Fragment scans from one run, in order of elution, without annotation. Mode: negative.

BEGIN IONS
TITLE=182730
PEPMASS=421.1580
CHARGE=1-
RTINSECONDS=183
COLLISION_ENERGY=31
367.1544 100
363.9804 23
352.0867 22
343.0134 35
342.9863 10
335.1323 20
333.9922 27
329.0689 35
322.9691 13
317.9823 19
311.9882 13
311.0726 27
296.0453 8
295.0120 8
292.9859 8
290.9855 16
282.0518 17
281.0539 15
266.9615 18
260.9876 19
253.0166 25
247.0430 11
243.0585 9
234.9840 22
205.1248 9
158.0549 34
146.0565 46
139.0478 10
137.0217 40
133.0294 17
125.0173 23
123.0049 18
112.9822 17
112.0483 31
109.0254 51
108.0173 15
END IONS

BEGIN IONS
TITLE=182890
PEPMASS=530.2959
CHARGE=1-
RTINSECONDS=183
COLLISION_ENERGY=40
339.9945 2
256.2334 19
255.2290 100
242.0779 3
224.0654 9
168.0381 3
162.0205 1
152.9936 3
134.0355 2
END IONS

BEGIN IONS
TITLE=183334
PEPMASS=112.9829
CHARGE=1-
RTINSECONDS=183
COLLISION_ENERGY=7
108.2637 100
END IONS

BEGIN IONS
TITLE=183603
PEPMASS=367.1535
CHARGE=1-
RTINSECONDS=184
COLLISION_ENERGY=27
367.1525 100
351.3227 3
347.9782 2
328.9774 6
324.3380 3
324.1077 3
312.1696 4
311.1670 20
310.0033 6
309.1692 4
308.2931 1
297.0445 3
293.1759 3
291.1174 3
286.9876 3
279.9739 2
253.9591 5
250.0677 3
239.0096 3
230.9850 2
215.0214 2
213.1414 1
192.9881 5
190.9903 2
188.0376 1
183.0127 2
180.9859 2
179.2009 2
179.0799 2
175.0350 3
171.0602 4
168.1756 1
154.9884 6
148.1893 1
147.0705 2
116.0349 2
END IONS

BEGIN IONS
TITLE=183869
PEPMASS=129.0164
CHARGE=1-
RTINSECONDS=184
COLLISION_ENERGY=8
129.0160 100
END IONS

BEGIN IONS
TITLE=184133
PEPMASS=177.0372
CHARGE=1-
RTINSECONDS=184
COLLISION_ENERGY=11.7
135.0776 63
133.0522 77
130.0224 46
129.0167 100
120.0523 15
102.9965 27
END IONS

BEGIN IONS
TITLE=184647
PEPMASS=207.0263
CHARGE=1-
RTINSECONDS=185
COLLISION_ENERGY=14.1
207.0253 5
194.9714 3
189.0273 2
166.9854 2
164.0409 11
163.0366 100
161.0592 2
139.0354 3
138.0068 1
131.0848 2
129.0674 1
125.8699 2
123.0396 1
120.0526 6
119.0484 26
118.0320 3
109.0258 2
107.0432 5
104.0139 1
END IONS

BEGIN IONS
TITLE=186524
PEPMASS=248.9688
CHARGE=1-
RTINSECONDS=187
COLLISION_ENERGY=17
248.9685 100
222.0946 1
141.8802 3
END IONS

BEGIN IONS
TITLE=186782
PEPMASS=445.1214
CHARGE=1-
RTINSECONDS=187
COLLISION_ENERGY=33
398.0156 5
376.9732 3
372.9749 4
361.1248 9
347.2491 5
325.1025 3
323.0179 4
318.1676 8
313.1027 3
311.1566 12
308.9827 5
307.0802 7
302.1126 3
301.1053 8
300.9784 5
286.0750 6
283.0983 3
268.9851 4
203.0851 3
196.0228 5
195.0649 7
181.0422 10
166.0472 4
165.0530 100
165.0302 6
164.0454 14
163.0269 8
150.0299 46
149.0510 4
149.0212 7
149.0085 8
147.0429 8
129.9954 5
127.0853 6
102.0268 7
101.0165 7
END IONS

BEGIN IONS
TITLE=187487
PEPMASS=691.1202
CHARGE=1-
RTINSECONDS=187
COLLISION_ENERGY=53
650.9516 4
561.9678 4
464.9759 2
433.0171 2
432.0051 3
419.9750 3
418.9909 2
416.9835 3
412.1624 2
403.9752 4
356.9727 3
355.9652 3
337.9583 3
320.9998 2
317.0501 2
311.9870 4
288.9175 3
281.0352 2
270.0436 6
269.0422 19
268.0350 2
264.1188 4
246.9955 2
229.2020 3
209.0747 3
204.1046 3
194.9858 2
187.0173 3
160.9971 3
151.0343 3
147.0022 3
146.9837 3
145.0282 14
114.0254 2
113.9860 6
112.9823 100
END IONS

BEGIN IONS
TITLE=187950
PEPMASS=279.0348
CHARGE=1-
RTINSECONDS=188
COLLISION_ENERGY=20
279.0378 4
262.0101 6
260.9974 6
260.9696 11
260.0322 6
248.0565 4
243.0565 9
238.0468 11
235.0000 8
221.9967 13
218.9919 6
216.9814 7
205.0058 9
203.9999 3
200.0530 59
199.9918 11
199.0820 8
191.0059 15
186.9895 9
184.9951 12
183.0482 5
153.9970 8
152.9922 12
152.1102 9
152.0313 9
147.0386 3
140.0310 28
134.0201 9
127.1112 5
118.9683 12
116.9940 11
115.0338 12
111.0173 60
110.9943 8
110.0225 100
108.0428 8
END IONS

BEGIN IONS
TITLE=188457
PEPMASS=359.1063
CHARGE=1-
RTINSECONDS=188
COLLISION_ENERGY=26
327.2118 20
320.9806 19
320.1205 18
316.9714 16
311.0282 19
302.9763 24
290.9782 39
286.0771 26
283.0527 33
280.0671 28
273.9760 29
263.9956 26
259.0596 19
257.0313 21
254.9811 25
254.0368 17
245.0393 20
231.8720 18
223.1333 28
223.0948 20
218.0187 17
207.0650 28
203.0319 52
199.9767 16
189.0464 18
165.1265 24
165.0515 21
164.0430 19
163.0357 22
150.0299 44
149.0208 100
142.9965 18
136.0126 29
133.0176 29
127.0186 16
114.0228 16
END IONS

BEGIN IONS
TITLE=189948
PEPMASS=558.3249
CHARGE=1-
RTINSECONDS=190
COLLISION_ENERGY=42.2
508.3293 2
498.4669 2
346.9796 2
326.9725 2
325.1781 2
311.0036 2
295.9854 1
285.2714 2
284.2636 31
283.2600 100
282.2478 2
281.2440 16
280.9769 2
265.1224 2
257.0710 2
242.0680 2
239.0526 2
230.9819 2
225.1088 2
225.0199 2
224.0654 18
221.0214 3
213.0308 2
192.0892 2
187.0943 3
182.0086 2
168.0216 2
165.0487 2
161.0014 2
152.9908 3
150.0267 2
132.9863 2
131.9953 2
122.9817 2
112.9847 2
111.0787 2
END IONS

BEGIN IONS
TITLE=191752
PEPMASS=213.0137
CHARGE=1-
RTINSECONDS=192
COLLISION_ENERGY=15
194.9858 32
177.0381 43
166.9897 36
151.0000 22
139.1083 26
134.0031 25
129.1483 31
129.0793 11
129.0098 100
END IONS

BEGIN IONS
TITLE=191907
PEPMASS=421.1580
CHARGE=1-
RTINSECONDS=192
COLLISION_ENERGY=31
414.9594 19
391.4648 49
381.2375 18
367.1608 21
366.2607 20
366.1541 13
356.9711 40
343.9975 13
343.0895 6
339.1953 25
333.2958 42
318.9998 48
311.0714 100
267.1038 18
241.0650 14
237.9980 36
219.0104 20
190.9952 30
183.0387 38
167.0305 42
157.0480 67
153.0520 23
152.0073 60
144.8596 32
137.0228 20
129.0122 30
122.9972 41
113.0179 72
111.0420 46
108.0441 5
108.0200 79
END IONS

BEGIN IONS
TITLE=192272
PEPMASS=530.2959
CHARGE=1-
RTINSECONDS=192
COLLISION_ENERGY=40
276.9874 1
257.2326 2
256.2321 23
255.2290 100
242.0765 4
225.0694 2
224.0659 9
168.0388 4
152.9885 1
152.9764 2
135.0415 1
105.0311 1
END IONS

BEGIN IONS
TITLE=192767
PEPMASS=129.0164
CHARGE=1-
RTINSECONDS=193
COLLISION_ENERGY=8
129.0283 20
129.0120 100
END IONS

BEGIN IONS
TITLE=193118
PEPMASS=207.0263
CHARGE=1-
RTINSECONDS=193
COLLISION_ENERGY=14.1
207.0245 5
187.9727 1
186.9847 4
165.0427 2
164.0407 16
164.0065 3
163.8459 2
163.0368 100
163.0001 6
162.8357 1
143.0431 2
140.9935 7
137.0228 2
136.0380 7
135.0450 3
129.0555 2
127.8676 3
123.0515 6
121.0234 2
120.0722 1
120.0512 14
120.0202 1
119.0476 68
118.0392 2
110.0718 1
END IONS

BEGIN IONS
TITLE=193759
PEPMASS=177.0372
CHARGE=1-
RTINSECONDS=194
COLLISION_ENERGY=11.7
177.0372 38
141.0173 29
140.0322 8
140.0177 50
134.0595 54
129.0174 68
111.0053 67
109.9841 54
108.9873 100
102.9999 21
100.0044 26
END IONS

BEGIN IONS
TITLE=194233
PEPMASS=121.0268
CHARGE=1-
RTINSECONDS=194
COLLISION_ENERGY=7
121.3499 9
121.2196 4
121.0248 100
END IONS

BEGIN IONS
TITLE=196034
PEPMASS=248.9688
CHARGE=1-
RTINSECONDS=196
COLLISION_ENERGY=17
248.9687 100
166.0551 2
131.0489 1
125.0874 2
104.0452 1
101.0205 1
END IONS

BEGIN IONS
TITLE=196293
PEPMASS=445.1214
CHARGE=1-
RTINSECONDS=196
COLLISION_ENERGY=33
362.1257 4
361.1197 5
346.9677 4
340.9853 2
331.0255 5
303.9700 3
301.1027 16
286.0785 2
286.0403 4
272.0891 3
271.0909 6
268.9792 5
256.0776 2
239.0634 2
236.0052 4
229.0278 4
221.0781 3
219.0687 3
211.0524 2
195.0632 3
180.0362 4
177.0859 5
166.0537 12
165.0517 100
164.0422 12
150.0295 31
149.0892 3
149.0130 6
147.0386 6
135.0330 2
133.0507 4
133.0254 10
122.0260 5
112.9843 2
110.9686 4
105.0317 6
END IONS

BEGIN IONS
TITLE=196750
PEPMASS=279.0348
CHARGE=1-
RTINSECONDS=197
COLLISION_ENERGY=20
260.0542 4
259.9929 25
252.0373 18
243.0605 28
238.1438 12
237.0381 10
236.0848 4
235.0533 16
230.9767 17
210.9918 17
210.9763 16
201.0516 5
200.0524 50
194.9858 2
175.0353 6
173.0552 16
169.0070 24
166.9897 11
164.0966 10
153.0390 13
153.0010 10
152.0329 9
150.9977 2
145.0263 23
140.0272 13
137.0961 6
137.0146 2
133.0254 23
132.9873 21
122.0208 23
118.0264 8
116.9978 12
113.0201 27
112.0180 21
111.0168 100
110.0212 89
END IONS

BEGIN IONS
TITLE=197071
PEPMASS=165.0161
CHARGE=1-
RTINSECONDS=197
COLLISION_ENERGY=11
165.0201 9
132.8608 6
127.9947 8
124.0149 12
123.0435 32
122.0298 21
121.0265 100
114.9990 7
109.9630 2
END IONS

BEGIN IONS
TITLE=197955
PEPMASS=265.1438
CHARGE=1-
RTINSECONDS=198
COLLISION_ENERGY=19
265.1438 100
248.9714 2
247.0648 2
244.9678 4
241.0430 4
239.0106 1
237.0273 5
235.0587 3
223.0018 2
218.9669 2
216.9886 4
207.0803 4
204.1100 3
203.0995 4
196.0066 1
194.0340 2
191.0250 4
178.9912 3
165.9025 5
163.8949 2
161.0547 4
152.0716 1
151.0001 6
149.0510 1
147.0048 2
140.0844 2
139.0354 3
135.0249 3
134.0398 7
122.9665 6
119.9048 5
118.9873 2
111.0088 4
109.0650 3
107.0476 2
101.0190 4
END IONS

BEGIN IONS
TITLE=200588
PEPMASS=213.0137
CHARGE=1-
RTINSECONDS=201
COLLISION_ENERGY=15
193.0014 2
178.0419 24
177.0373 40
138.0188 18
134.0111 4
129.0162 100
END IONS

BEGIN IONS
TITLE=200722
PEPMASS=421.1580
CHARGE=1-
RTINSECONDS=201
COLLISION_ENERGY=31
405.2709 25
404.9766 30
402.9690 17
401.0537 21
321.0184 65
311.0835 55
300.0971 14
270.0193 40
253.0526 16
235.0537 79
233.1355 40
204.1098 53
182.0877 17
179.0984 11
167.0284 51
162.9957 14
161.0420 55
152.0051 12
139.0356 66
137.0185 12
135.0385 23
129.0001 58
123.0425 58
118.9882 27
113.0221 100
109.0282 30
101.0200 46
END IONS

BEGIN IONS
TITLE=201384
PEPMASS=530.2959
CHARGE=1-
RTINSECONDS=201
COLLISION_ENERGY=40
480.2898 1
447.4032 1
257.2339 2
256.2316 16
255.2287 100
253.2140 1
242.0780 3
224.0650 10
223.0009 1
168.0401 4
152.9926 4
END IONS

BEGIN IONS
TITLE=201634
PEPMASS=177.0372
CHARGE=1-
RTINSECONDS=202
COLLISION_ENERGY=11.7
177.0349 100
164.0421 63
149.9960 20
135.0741 12
129.0199 43
128.9933 87
119.0024 32
112.9834 70
END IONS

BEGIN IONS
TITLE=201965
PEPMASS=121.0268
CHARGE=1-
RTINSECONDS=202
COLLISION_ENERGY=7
121.0263 100
END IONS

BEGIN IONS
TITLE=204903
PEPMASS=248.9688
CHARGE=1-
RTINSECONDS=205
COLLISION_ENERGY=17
248.9688 100
190.9855 1
159.0936 1
147.0430 2
133.0214 1
116.0469 1
END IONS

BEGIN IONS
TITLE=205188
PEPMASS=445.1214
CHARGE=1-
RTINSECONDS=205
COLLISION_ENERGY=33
424.9203 3
411.3713 3
404.3532 6
401.3341 3
386.9973 3
362.1610 4
362.1222 3
361.1273 5
360.1557 3
320.9836 3
309.2745 5
301.1025 14
297.0107 3
290.9987 3
286.1307 4
286.0755 19
286.0433 4
265.1440 4
265.1046 3
260.0043 4
254.0534 5
243.0260 3
236.9523 4
203.0151 4
195.0636 12
179.0274 7
166.0595 5
165.0525 100
164.0432 5
163.0318 9
150.0287 25
149.0194 9
147.0423 7
139.0356 10
138.0249 3
124.0149 3
END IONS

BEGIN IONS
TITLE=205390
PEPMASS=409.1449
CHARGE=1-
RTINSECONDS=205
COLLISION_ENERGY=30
395.0118 5
366.3693 5
361.1211 4
326.2745 4
302.0995 4
301.1055 22
290.9749 7
287.0870 4
286.0783 12
285.0584 5
278.0604 4
272.0604 3
254.0259 3
249.0110 8
245.0004 6
238.9881 6
231.0014 6
218.0020 4
211.0049 4
199.0717 6
195.0657 6
180.0379 11
167.0363 6
166.0555 23
165.0527 100
164.0439 9
162.0946 3
157.0612 6
151.0327 20
150.0283 94
149.9963 3
149.0576 4
149.0214 26
135.0450 4
123.0440 5
121.0249 8
END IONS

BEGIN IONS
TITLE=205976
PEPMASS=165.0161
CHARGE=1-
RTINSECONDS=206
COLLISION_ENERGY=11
152.0107 14
132.8648 42
126.0470 5
125.0525 48
122.0289 74
121.0258 100
116.9864 46
110.9723 24
108.0178 67
END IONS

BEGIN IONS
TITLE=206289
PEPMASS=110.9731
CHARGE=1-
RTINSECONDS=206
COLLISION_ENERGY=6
111.0090 5
110.9728 100
END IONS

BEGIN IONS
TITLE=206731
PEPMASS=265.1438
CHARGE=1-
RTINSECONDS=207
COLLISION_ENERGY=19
265.1433 100
233.0239 6
229.0588 7
227.0094 6
225.9970 4
223.1651 4
223.0342 5
222.0486 4
217.9958 5
210.8348 3
207.0248 4
199.0431 4
197.0235 3
193.0749 3
178.9826 6
178.0594 6
177.9957 4
177.0275 9
177.0122 12
176.0323 6
171.1364 6
166.0186 4
163.0002 4
151.0685 4
141.0008 5
137.0177 6
135.0413 8
134.9115 4
134.8629 9
125.0213 4
112.9804 6
111.0052 13
109.0258 5
108.0466 4
105.0321 3
102.9999 5
END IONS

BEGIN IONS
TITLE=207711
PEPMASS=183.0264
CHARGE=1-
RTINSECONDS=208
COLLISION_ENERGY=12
183.0264 18
169.0080 2
168.0039 6
166.8637 3
165.8980 1
164.9936 4
126.0082 4
125.0168 11
124.9857 6
124.0769 4
124.0138 100
123.0056 6
119.0482 5
106.0004 4
END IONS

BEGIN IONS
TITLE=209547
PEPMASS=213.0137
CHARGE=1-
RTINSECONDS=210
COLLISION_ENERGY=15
194.9810 18
178.0376 30
178.0237 18
177.0357 58
154.9924 14
150.0303 4
143.0424 16
141.0132 10
134.0031 9
129.0163 100
128.0452 5
116.9931 18
114.0116 9
113.0612 6
104.9855 21
END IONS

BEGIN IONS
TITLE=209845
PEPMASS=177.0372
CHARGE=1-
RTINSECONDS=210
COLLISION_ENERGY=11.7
177.0390 100
136.0788 20
135.0454 97
132.0153 30
129.0121 19
128.9958 21
122.0372 45
117.0204 12
102.9999 64
100.0076 31
END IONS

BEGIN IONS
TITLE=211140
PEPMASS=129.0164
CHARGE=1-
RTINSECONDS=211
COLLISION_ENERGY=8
104.9954 100
END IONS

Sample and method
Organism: Homo sapiens
Mass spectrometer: Agilent 6550 QTOF
Method: HILIC negative mode
Material: follicular fluid
Clinical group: unexplained infertility
Sample: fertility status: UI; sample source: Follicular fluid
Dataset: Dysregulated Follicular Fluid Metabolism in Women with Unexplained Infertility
